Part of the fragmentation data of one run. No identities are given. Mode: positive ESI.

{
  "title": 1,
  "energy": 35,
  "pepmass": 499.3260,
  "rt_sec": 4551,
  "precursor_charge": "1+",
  "mz_array": [337.3780, 481.4438, 463.4233, 445.4561, 371.3310, 407.3099, 353.2699, 263.1514, 245.3088, 389.4680, 480.7984, 158.8898, 315.3667, 365.3008, 425.5201, 359.9616, 329.4047, 317.3808, 291.3236, 377.4673, 343.3313, 427.3891, 379.6922, 483.1920, 467.5511, 309.3417, 237.0989, 421.3216],
  "intensity_array": [1000, 690, 498, 321, 296, 233, 182, 178, 155, 115, 93, 92, 89, 88, 81, 81, 78, 77, 71, 68, 67, 65, 63, 59, 53, 50, 48, 44]
}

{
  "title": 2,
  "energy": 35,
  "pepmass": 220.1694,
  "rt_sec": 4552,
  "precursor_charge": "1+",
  "mz_array": [121.9561, 123.0112, 104.9377, 105.9606],
  "intensity_array": [1000, 502, 262, 124]
}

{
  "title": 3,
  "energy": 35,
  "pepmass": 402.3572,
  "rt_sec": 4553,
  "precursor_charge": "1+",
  "mz_array": [283.2944],
  "intensity_array": [1000]
}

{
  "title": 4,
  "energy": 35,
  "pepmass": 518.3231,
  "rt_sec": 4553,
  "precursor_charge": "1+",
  "mz_array": [183.9540, 500.4005],
  "intensity_array": [1000, 652]
}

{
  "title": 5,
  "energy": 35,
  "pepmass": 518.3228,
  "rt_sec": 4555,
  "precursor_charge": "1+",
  "mz_array": [184.0323, 500.4601, 271.0579],
  "intensity_array": [1000, 805, 56]
}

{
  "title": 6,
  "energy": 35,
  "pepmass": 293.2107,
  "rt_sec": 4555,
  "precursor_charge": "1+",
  "mz_array": [275.1880, 257.2385, 177.0882, 223.1801, 183.0245, 165.0913, 149.0774, 163.0667, 159.0733, 247.0501],
  "intensity_array": [1000, 109, 102, 90, 59, 56, 54, 53, 52, 43]
}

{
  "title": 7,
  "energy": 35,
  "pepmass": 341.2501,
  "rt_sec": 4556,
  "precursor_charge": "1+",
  "mz_array": [323.3508, 247.2987],
  "intensity_array": [1000, 59]
}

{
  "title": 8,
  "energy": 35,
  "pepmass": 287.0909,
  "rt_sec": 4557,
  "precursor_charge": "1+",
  "mz_array": [202.9974],
  "intensity_array": [1000]
}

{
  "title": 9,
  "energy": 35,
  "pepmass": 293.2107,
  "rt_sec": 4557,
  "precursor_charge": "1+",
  "mz_array": [275.1823, 223.1778, 257.2417, 177.1136, 165.0746, 163.0677, 159.0993],
  "intensity_array": [1000, 130, 112, 105, 72, 61, 49]
}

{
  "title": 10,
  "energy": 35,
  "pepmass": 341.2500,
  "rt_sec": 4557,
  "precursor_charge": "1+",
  "mz_array": [323.2503, 247.3088],
  "intensity_array": [1000, 52]
}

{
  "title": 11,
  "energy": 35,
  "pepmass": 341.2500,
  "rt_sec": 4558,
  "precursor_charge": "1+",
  "mz_array": [325.3035],
  "intensity_array": [1000]
}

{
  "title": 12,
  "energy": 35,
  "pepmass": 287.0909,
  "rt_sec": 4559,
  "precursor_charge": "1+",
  "mz_array": [203.0229, 202.3188],
  "intensity_array": [1000, 72]
}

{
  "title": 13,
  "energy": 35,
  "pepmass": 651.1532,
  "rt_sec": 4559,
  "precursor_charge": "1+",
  "mz_array": [271.0791, 519.2248, 565.2436],
  "intensity_array": [1000, 676, 49]
}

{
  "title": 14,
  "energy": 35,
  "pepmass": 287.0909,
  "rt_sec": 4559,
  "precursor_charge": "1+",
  "mz_array": [203.0152, 204.0013, 202.2423],
  "intensity_array": [1000, 345, 86]
}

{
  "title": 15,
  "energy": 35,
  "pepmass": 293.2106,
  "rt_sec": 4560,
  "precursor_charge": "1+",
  "mz_array": [275.1982, 223.1589, 177.1460, 257.1726, 182.9674, 163.0768, 165.0617],
  "intensity_array": [1000, 122, 118, 108, 57, 56, 50]
}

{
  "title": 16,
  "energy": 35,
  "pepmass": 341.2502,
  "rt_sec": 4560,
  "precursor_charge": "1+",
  "mz_array": [323.2789, 134.9423, 247.2752],
  "intensity_array": [1000, 45, 42]
}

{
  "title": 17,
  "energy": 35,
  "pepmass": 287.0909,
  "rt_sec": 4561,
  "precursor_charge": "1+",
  "mz_array": [202.9925],
  "intensity_array": [1000]
}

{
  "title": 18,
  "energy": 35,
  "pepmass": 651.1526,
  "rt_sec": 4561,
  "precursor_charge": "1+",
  "mz_array": [271.0847, 519.2350, 565.2344, 433.1385],
  "intensity_array": [1000, 682, 64, 42]
}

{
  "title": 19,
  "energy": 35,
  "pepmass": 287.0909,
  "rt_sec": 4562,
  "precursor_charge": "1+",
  "mz_array": [202.9902, 204.0020],
  "intensity_array": [1000, 314]
}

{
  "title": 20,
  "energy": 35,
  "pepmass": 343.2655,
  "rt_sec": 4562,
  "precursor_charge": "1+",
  "mz_array": [325.2935, 307.3084],
  "intensity_array": [1000, 52]
}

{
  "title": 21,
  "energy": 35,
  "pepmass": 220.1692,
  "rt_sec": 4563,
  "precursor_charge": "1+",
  "mz_array": [121.9411, 104.9302],
  "intensity_array": [1000, 258]
}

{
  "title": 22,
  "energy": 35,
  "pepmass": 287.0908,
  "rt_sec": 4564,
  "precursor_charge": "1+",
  "mz_array": [202.9782, 203.9875, 202.0233],
  "intensity_array": [1000, 420, 57]
}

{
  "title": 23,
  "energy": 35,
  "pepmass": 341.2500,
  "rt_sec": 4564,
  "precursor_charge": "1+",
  "mz_array": [325.2932],
  "intensity_array": [1000]
}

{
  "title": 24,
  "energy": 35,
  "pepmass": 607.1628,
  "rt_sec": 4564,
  "mz_array": [271.0713, 475.2054, 589.4708],
  "intensity_array": [1000, 596, 86]
}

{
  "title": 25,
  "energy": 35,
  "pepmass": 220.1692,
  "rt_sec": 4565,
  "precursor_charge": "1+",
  "mz_array": [121.9502, 104.9286],
  "intensity_array": [1000, 262]
}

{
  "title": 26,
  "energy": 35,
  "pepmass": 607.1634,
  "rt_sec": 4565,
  "mz_array": [271.1600, 475.0995, 589.3820],
  "intensity_array": [1000, 731, 83]
}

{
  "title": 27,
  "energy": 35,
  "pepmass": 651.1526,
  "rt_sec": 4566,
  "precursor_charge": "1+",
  "mz_array": [271.0782, 519.1412, 520.2361, 272.0491, 565.0845, 432.8052, 606.2783, 633.5317],
  "intensity_array": [1000, 573, 383, 342, 60, 56, 54, 46]
}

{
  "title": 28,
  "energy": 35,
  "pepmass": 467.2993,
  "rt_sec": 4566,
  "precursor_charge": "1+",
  "mz_array": [421.3705, 357.1091, 385.3221, 403.3100, 367.4048, 357.7816, 459.0276, 448.9913],
  "intensity_array": [1000, 310, 221, 178, 118, 86, 63, 60]
}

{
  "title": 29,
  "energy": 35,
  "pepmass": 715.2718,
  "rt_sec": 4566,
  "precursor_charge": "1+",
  "mz_array": [697.1705, 669.2781, 657.4771, 441.2932, 495.3297, 667.8380, 664.3712, 612.3821, 697.7787, 410.3646, 645.7287, 292.2600, 551.2068, 603.2809, 678.6589, 449.1917, 327.0370, 337.1978, 323.0826, 393.8563, 591.2626, 523.2882],
  "intensity_array": [1000, 694, 362, 358, 336, 311, 299, 292, 248, 200, 188, 163, 162, 150, 150, 150, 137, 125, 113, 113, 100, 75]
}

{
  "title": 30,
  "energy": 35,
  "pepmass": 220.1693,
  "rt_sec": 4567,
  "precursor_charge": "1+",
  "mz_array": [121.9382, 104.9367],
  "intensity_array": [1000, 263]
}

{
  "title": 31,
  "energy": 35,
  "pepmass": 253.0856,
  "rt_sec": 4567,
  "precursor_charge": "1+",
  "mz_array": [150.9295, 235.0974, 225.0900, 238.1181, 185.1496, 128.9227, 211.1588, 217.1355, 179.1785],
  "intensity_array": [1000, 288, 208, 142, 100, 81, 79, 78, 42]
}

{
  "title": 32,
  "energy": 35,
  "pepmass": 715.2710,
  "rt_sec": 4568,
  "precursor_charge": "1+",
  "mz_array": [696.5661, 684.0317, 326.3192, 705.6364, 577.2299, 389.0735, 597.4530, 679.0685, 608.5869, 324.3640, 669.2366, 227.0947, 475.6661, 651.7537, 262.9407, 495.9762, 559.3486, 694.6091, 335.3748, 537.5461, 641.1684, 697.8397, 697.1893, 653.2982, 681.5340, 579.8011],
  "intensity_array": [1000, 329, 316, 278, 259, 250, 222, 205, 194, 194, 181, 181, 167, 167, 167, 166, 163, 153, 153, 152, 125, 125, 114, 111, 98, 86]
}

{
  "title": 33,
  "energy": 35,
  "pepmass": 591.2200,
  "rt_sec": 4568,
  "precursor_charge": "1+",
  "mz_array": [247.0189, 327.3103, 203.1201, 573.3180, 325.1372, 265.0143, 555.3569, 204.9637, 295.3589, 449.7760, 189.1736, 546.8200, 371.4334, 558.2978, 284.2354, 177.0948, 463.0960, 544.2996, 169.0527, 574.1467],
  "intensity_array": [1000, 430, 355, 266, 146, 135, 113, 109, 99, 65, 57, 55, 54, 54, 45, 45, 43, 43, 43, 40]
}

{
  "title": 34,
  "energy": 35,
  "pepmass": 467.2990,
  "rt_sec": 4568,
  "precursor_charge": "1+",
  "mz_array": [421.3771, 403.2946, 449.1934, 385.3216, 357.2215, 367.6920, 382.2313],
  "intensity_array": [1000, 360, 231, 158, 121, 86, 48]
}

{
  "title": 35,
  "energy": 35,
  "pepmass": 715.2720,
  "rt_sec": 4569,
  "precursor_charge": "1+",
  "mz_array": [696.5859, 275.2250, 647.4022, 384.7563, 409.3182, 521.4197, 324.1153, 417.0659, 665.2549, 692.7365, 416.0926, 669.8647, 322.6665, 567.6027, 383.3985, 357.2744, 654.6503, 500.4946, 591.4153, 556.5439, 406.6647, 239.0646, 668.1941, 695.5146, 528.2547, 683.0588, 506.4529, 610.8102],
  "intensity_array": [1000, 726, 621, 522, 431, 429, 422, 383, 380, 380, 378, 376, 312, 312, 311, 311, 293, 288, 287, 287, 264, 263, 263, 263, 263, 263, 263, 263]
}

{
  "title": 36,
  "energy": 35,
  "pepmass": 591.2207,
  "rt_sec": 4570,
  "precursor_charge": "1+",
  "mz_array": [247.0193, 327.1786, 572.7294, 203.0440, 205.1600, 573.4938, 295.0297, 175.1678, 324.9609, 561.9588, 189.0160, 263.0700, 420.3035, 372.3062],
  "intensity_array": [1000, 433, 273, 244, 135, 124, 85, 82, 73, 63, 58, 54, 42, 42]
}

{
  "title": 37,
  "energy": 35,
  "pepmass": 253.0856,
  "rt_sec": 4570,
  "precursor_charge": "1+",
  "mz_array": [151.0012, 235.1084, 238.1202, 225.1174, 128.9531, 197.0610, 211.1182, 185.0417, 167.1058],
  "intensity_array": [1000, 225, 209, 132, 110, 85, 67, 63, 46]
}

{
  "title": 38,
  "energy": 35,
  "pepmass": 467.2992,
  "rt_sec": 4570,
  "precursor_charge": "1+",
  "mz_array": [421.3061, 403.3727, 385.2799, 357.2119, 449.2796, 423.1885, 426.3805],
  "intensity_array": [1000, 252, 184, 167, 145, 42, 41]
}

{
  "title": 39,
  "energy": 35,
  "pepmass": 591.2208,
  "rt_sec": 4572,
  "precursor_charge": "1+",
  "mz_array": [247.1322, 327.2170, 203.0598, 205.1313, 555.2589, 188.9467, 572.8765, 295.2546, 201.1858, 175.1156, 305.3550],
  "intensity_array": [1000, 476, 173, 152, 112, 97, 92, 67, 65, 48, 44]
}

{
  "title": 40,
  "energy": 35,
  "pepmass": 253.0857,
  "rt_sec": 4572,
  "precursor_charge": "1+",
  "mz_array": [151.0140, 235.2284, 238.0849, 225.1522, 129.0192, 197.1096, 167.0671],
  "intensity_array": [1000, 190, 122, 106, 87, 77, 43]
}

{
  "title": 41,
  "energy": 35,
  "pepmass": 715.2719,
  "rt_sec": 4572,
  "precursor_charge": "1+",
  "mz_array": [463.2122, 697.8205, 698.4297, 670.1416, 497.4173, 670.9804, 556.8897, 331.1797, 494.0709, 371.1247, 535.5667, 627.6649, 412.3249, 643.6165, 233.9204, 493.4149, 617.3292, 641.5231, 317.1465, 577.7840, 529.1255, 687.9048, 241.1869, 368.1967, 685.8259, 653.3716, 674.7652],
  "intensity_array": [1000, 434, 289, 270, 182, 112, 108, 88, 88, 87, 81, 81, 81, 79, 74, 74, 67, 67, 67, 67, 67, 62, 61, 60, 56, 54, 47]
}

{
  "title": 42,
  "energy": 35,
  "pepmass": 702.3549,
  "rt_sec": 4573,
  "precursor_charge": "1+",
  "mz_array": [555.4059, 684.3911, 573.4467, 609.5031, 683.5157, 627.5130],
  "intensity_array": [1000, 477, 208, 83, 56, 55]
}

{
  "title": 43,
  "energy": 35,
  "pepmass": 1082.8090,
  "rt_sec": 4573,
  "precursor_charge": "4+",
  "mz_array": [1246.9246, 917.3755, 1247.8679, 1271.7288, 1304.2755, 918.0480, 1206.7256, 1327.4971, 916.4075, 1227.2485, 852.7780, 1305.0369, 851.6619, 1383.8722, 1487.6139, 990.6965, 1238.8040, 908.1389, 1405.3702, 1261.4998, 1703.8752, 1478.3954, 1417.7972, 1249.7892, 463.3187, 1133.7659, 1314.0748, 816.6354],
  "intensity_array": [1000, 542, 447, 426, 366, 237, 232, 220, 190, 169, 165, 153, 135, 118, 118, 115, 114, 111, 109, 107, 107, 105, 100, 94, 90, 89, 87, 86]
}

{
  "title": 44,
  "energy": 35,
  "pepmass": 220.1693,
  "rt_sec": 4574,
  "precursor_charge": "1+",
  "mz_array": [121.9414, 123.0192, 104.9267, 105.9926],
  "intensity_array": [1000, 442, 255, 114]
}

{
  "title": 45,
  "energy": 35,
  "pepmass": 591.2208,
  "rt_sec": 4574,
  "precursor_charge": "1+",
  "mz_array": [247.0356, 574.6502, 248.1546, 328.3257, 573.9092, 203.1011, 327.7058, 462.3552, 220.2544, 205.1746, 543.3075, 418.4750, 325.3536, 423.3615, 397.3463, 507.4506, 225.0476, 185.2249, 200.9760, 375.0170, 502.6895, 454.5576, 561.3424, 294.0477, 371.3273, 497.3165, 548.1498, 526.3115],
  "intensity_array": [1000, 667, 625, 550, 541, 279, 245, 193, 177, 146, 122, 120, 116, 116, 109, 98, 98, 92, 89, 86, 84, 83, 79, 79, 73, 73, 69, 68]
}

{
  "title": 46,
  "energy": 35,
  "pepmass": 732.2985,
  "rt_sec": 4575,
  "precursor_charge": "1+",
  "mz_array": [620.5211, 658.0073, 619.5754, 723.9733, 519.2218, 351.1148, 652.5482, 713.6702, 596.1352, 717.7099, 315.0886, 616.5969, 687.2725, 695.4524, 401.2568, 599.4849, 714.9592, 556.7275, 422.0256, 436.8964, 445.3599, 678.3790, 670.8032, 570.5938, 557.4813],
  "intensity_array": [1000, 844, 684, 573, 561, 539, 539, 506, 470, 459, 439, 438, 438, 438, 406, 404, 403, 376, 371, 303, 303, 302, 274, 270, 234]
}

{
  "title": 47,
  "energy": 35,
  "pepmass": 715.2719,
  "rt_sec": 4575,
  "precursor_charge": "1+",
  "mz_array": [463.1290, 697.8710, 684.3788, 523.6438, 657.9260, 632.9731, 572.3843, 701.4503, 617.3740, 611.1301, 409.4113, 707.0507, 557.6714, 569.3747, 679.1672, 210.8972, 541.1389, 387.3671, 411.2589, 699.4922, 461.5165, 666.3744, 698.6970],
  "intensity_array": [1000, 581, 357, 175, 170, 156, 156, 155, 153, 127, 121, 120, 113, 106, 99, 93, 91, 85, 79, 78, 71, 71, 63]
}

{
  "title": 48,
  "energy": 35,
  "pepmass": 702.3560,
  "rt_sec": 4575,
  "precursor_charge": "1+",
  "mz_array": [555.4236, 684.4215, 573.4059, 375.3827, 609.4323, 683.6257, 411.2612, 627.2932, 538.5819],
  "intensity_array": [1000, 489, 258, 148, 131, 93, 83, 66, 41]
}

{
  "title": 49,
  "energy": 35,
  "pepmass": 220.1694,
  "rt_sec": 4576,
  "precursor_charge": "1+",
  "mz_array": [121.9795, 122.9819, 104.8991, 105.9548],
  "intensity_array": [1000, 486, 245, 126]
}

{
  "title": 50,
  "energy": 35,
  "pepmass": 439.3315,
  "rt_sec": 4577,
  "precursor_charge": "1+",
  "mz_array": [220.1329, 421.0808],
  "intensity_array": [1000, 112]
}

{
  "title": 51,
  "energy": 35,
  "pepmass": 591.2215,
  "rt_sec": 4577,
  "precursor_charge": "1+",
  "mz_array": [247.0736, 573.6036, 247.9831, 328.3459, 418.2819, 327.1524, 574.4819, 203.2369, 264.2695, 175.0117, 533.1666, 511.4208, 252.1571, 509.9628, 530.6389, 229.0602, 478.9341, 510.7485, 555.3547, 497.3445, 427.9896],
  "intensity_array": [1000, 451, 316, 312, 263, 248, 228, 81, 79, 74, 69, 65, 64, 64, 59, 52, 52, 49, 49, 46, 43]
}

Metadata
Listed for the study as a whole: Petroselinum crispum, blank sample
Instrument: LTQ-FT (Thermo Fisher Scientific)
Sample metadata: cultivar: Paramount; tissue: shoot; treatment: cultivation shelf grown, 34S labeled
Dataset: LC-MS analysis of parsley
Accession: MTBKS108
